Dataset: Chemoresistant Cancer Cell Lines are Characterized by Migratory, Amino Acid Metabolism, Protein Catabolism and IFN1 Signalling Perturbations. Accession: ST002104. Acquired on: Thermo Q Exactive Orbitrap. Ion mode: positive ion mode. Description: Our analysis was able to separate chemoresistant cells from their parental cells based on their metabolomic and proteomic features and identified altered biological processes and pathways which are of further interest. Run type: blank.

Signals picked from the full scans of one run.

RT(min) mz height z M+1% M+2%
26.49 104.1071 7.3e4 - - -
26.49 212.1503 6.1e4 - - -
26.51 158.0968 7.7e4 - - -
26.51 167.1064 7.0e4 - - -
26.51 136.9501 5.5e4 - - -
26.52 97.9915 1.1e6 - - -
26.52 212.0137 2.2e5 - - -
26.52 242.9509 8.0e4 - - -
26.54 141.0508 9.3e4 - - -
26.54 122.9613 8.5e4 - - -
26.54 91.9382 6.7e4 - - -
26.56 197.0169 1.1e5 - - -
26.56 163.0754 9.5e4 - - -
26.56 258.1104 9.1e4 - - -
26.57 97.9915 1.2e6 - - -
26.57 421.0548 9.1e4 - - -
26.57 300.7065 8.4e4 - - -
26.57 120.0656 8.3e4 - - -
26.57 330.1233 8.0e4 - - -
26.57 99.0554 6.4e4 - - -
26.59 212.9527 7.5e4 - - -
26.59 125.0710 5.2e4 - - -
26.60 212.0511 1.5e5 - - -
26.60 100.1122 1.3e5 - - -
26.60 162.9132 9.4e4 - - -
26.62 138.0914 7.7e4 - - -
26.62 269.1939 7.3e4 - - -
26.62 526.3736 6.6e4 - - -
26.64 203.0531 6.9e4 - - -
26.65 162.9291 2.1e5 - - -
26.65 132.0655 1.2e5 - - -
26.65 331.8137 7.9e4 - - -
26.65 245.1863 7.8e4 - - -
26.67 212.1289 4.9e5 - - -
26.67 165.9831 1.2e5 - - -
26.67 121.9534 9.3e4 - - -
26.67 204.1229 6.9e4 - - -
26.68 300.2647 9.3e4 - - -
26.68 172.0967 7.5e4 - - -
26.68 121.9698 5.8e4 - - -
26.70 97.9915 1.1e6 - - -
26.70 203.1641 3.9e5 - - -
26.70 229.1549 1.0e5 - - -
26.70 389.7787 8.7e4 - - -
26.73 173.0168 1.2e5 - - -
26.73 289.0969 8.4e4 - - -
26.75 88.0757 2.3e5 - - -
26.75 145.0047 1.7e5 - - -
26.75 155.1068 1.1e5 - - -
26.75 92.0707 5.6e4 - - -
26.75 171.9260 5.4e4 - - -
26.76 206.1393 1.1e5 - - -
26.76 141.0912 8.0e4 - - -
26.78 162.9135 8.1e4 - - -
26.78 167.1064 6.5e4 - - -
26.79 303.9296 8.7e4 - - -
26.79 146.9334 7.4e4 - - -
26.81 215.1032 8.7e4 - - -
26.81 104.9590 7.4e4 - - -
26.81 120.9736 6.2e4 - - -
26.83 212.1292 6.9e5 - - -
26.83 212.0550 4.4e5 - - -
26.83 145.0017 3.1e5 - - -
26.83 144.9667 2.2e5 - - -
26.83 147.0008 1.4e5 - - -
26.83 146.9645 1.2e5 - - -
26.83 145.0301 1.1e5 - - -
26.83 144.1023 7.3e4 - - -
26.84 186.8990 8.5e4 - - -
26.86 141.9655 9.8e4 - - -
26.87 202.9218 1.3e5 - - -
26.87 183.1377 9.6e4 - - -
26.87 423.1833 9.1e4 - - -
26.87 107.0704 7.3e4 - - -
26.87 195.9686 6.8e4 - - -
26.89 144.9941 2.9e5 - - -
26.89 195.0652 6.8e4 - - -
26.89 176.9237 6.4e4 - - -
26.91 317.0417 7.8e4 - - -
26.91 219.9717 6.1e4 - - -
26.91 117.0660 5.6e4 - - -
26.92 235.0806 1.6e5 - - -
26.92 227.1387 9.8e4 - - -
26.92 129.0660 9.0e4 - - -
26.92 158.0815 6.5e4 - - -
26.92 103.9505 6.3e4 - - -
26.94 250.0512 1.8e5 - - -
26.94 144.9977 1.6e5 - - -
26.94 421.0544 8.6e4 - - -
26.94 127.0867 7.7e4 - - -
26.94 146.9614 6.2e4 - - -
26.95 217.9503 9.6e4 - - -
26.97 176.0918 1.7e5 - - -
26.97 166.0501 1.2e5 - - -
26.97 90.0551 1.1e5 - - -
26.98 220.1906 6.4e5 - - -
26.98 317.1722 5.1e5 - - -
26.98 139.9241 2.3e5 - - -
26.98 182.9479 2.1e5 - - -
26.98 273.9231 2.0e5 - - -
26.98 265.1792 1.9e5 - - -
26.98 224.0911 1.6e5 - - -
26.98 137.0598 1.4e5 - - -
27.00 196.9544 1.1e6 - - -
27.00 161.0963 1.0e6 - - -
27.00 274.9315 1.0e6 - - -
27.00 165.0548 8.7e5 - - -
27.00 183.0654 7.2e5 - - -
27.00 302.8443 6.2e5 - - -
27.00 214.8949 5.9e5 - - -
27.00 277.1793 5.8e5 - - -
27.00 391.7765 5.5e5 - - -
27.00 387.7797 5.5e5 - - -
27.00 285.8160 5.5e5 - - -
27.00 89.9398 4.8e5 - - -
27.00 295.1900 4.5e5 - - -
27.00 213.9112 4.1e5 - - -
27.00 203.1069 3.0e5 - - -
27.00 328.2119 2.9e5 - - -
27.00 244.1906 2.8e5 - - -
27.00 180.9508 2.1e5 - - -
27.00 346.2948 2.1e5 - - -
27.00 140.9972 2.0e5 - - -
27.00 190.1441 2.0e5 - - -
27.00 213.1485 1.6e5 - - -
27.00 201.1488 1.5e5 - - -
27.00 393.7742 1.5e5 - - -
27.00 231.1337 1.2e5 - - -
27.02 325.8487 1.2e6 - - -
27.02 310.8301 1.2e6 - - -
27.02 312.2170 1.2e6 1 15 -
27.02 298.8474 1.1e6 - - -
27.02 500.7131 1.1e6 - - -
27.02 283.8178 1.1e6 - - -
27.02 506.7080 9.3e5 - - -
27.02 593.6420 9.0e5 - - -
27.02 323.8505 8.6e5 - - -
27.02 294.2063 8.4e5 1 20 -
27.02 389.7781 8.3e5 - - -
27.02 281.8202 7.8e5 - - -
27.02 591.6436 7.2e5 - - -
27.02 301.8300 6.6e5 - - -
27.02 221.1170 6.0e5 - - -
27.02 299.8314 5.7e5 - - -
27.02 191.9991 5.6e5 - - -
27.02 312.8281 5.4e5 - - -
27.02 595.6401 5.4e5 - - -
27.02 212.0676 5.1e5 - - -
27.02 223.8955 5.1e5 - - -
27.02 399.7624 4.8e5 - - -
27.02 303.8283 4.6e5 - - -
27.02 372.7506 4.4e5 - - -
27.02 196.8842 4.4e5 - - -
27.02 191.8792 4.2e5 - - -
27.02 296.2217 3.7e5 - - -
27.02 139.0504 3.5e5 - - -
27.02 374.7484 3.5e5 - - -
27.02 480.7089 3.4e5 - - -
27.02 478.7105 3.4e5 - - -
27.02 364.8530 3.1e5 - - -
27.02 212.1727 2.8e5 - - -
27.02 91.9382 2.7e5 - - -
27.02 267.1952 2.6e5 - - -
27.02 508.7051 2.4e5 - - -
27.02 108.9648 2.3e5 - - -
27.02 195.8991 2.3e5 - - -
27.02 242.7921 2.1e5 - - -
27.02 166.0863 2.1e5 - - -
27.02 169.8725 2.0e5 - - -
27.02 151.8617 2.0e5 - - -
27.02 488.6954 2.0e5 - - -
27.02 259.1905 1.9e5 - - -
27.02 278.8134 1.8e5 - - -
27.02 291.1958 1.7e5 - - -
27.02 197.8974 1.7e5 - - -
27.02 182.0815 1.6e5 - - -
27.02 196.1332 1.6e5 - - -
27.02 415.2456 1.5e5 - - -
27.02 169.0861 1.5e5 - - -
27.02 419.7739 1.4e5 - - -
27.02 216.1598 1.4e5 - - -
27.02 95.0605 1.4e5 - - -
27.02 139.1232 1.3e5 - - -
27.03 308.8320 9.0e5 - - -
27.03 243.1956 8.4e5 - - -
27.03 104.0707 8.2e5 - - -
27.03 177.1277 4.7e5 - - -
27.03 401.7614 4.2e5 - - -
27.03 106.9666 4.2e5 - - -
27.03 682.5734 4.2e5 - - -
27.03 361.1761 3.6e5 - - -
27.03 268.1908 3.5e5 - - -
27.03 88.0757 3.3e5 - - -
27.03 225.1847 2.9e5 - - -
27.03 123.0442 2.9e5 - - -
27.03 107.9507 2.8e5 - - -
27.03 270.9757 2.7e5 - - -
27.03 295.2264 2.7e5 - - -
27.03 366.8510 2.4e5 - - -
27.03 211.1695 2.3e5 - - -
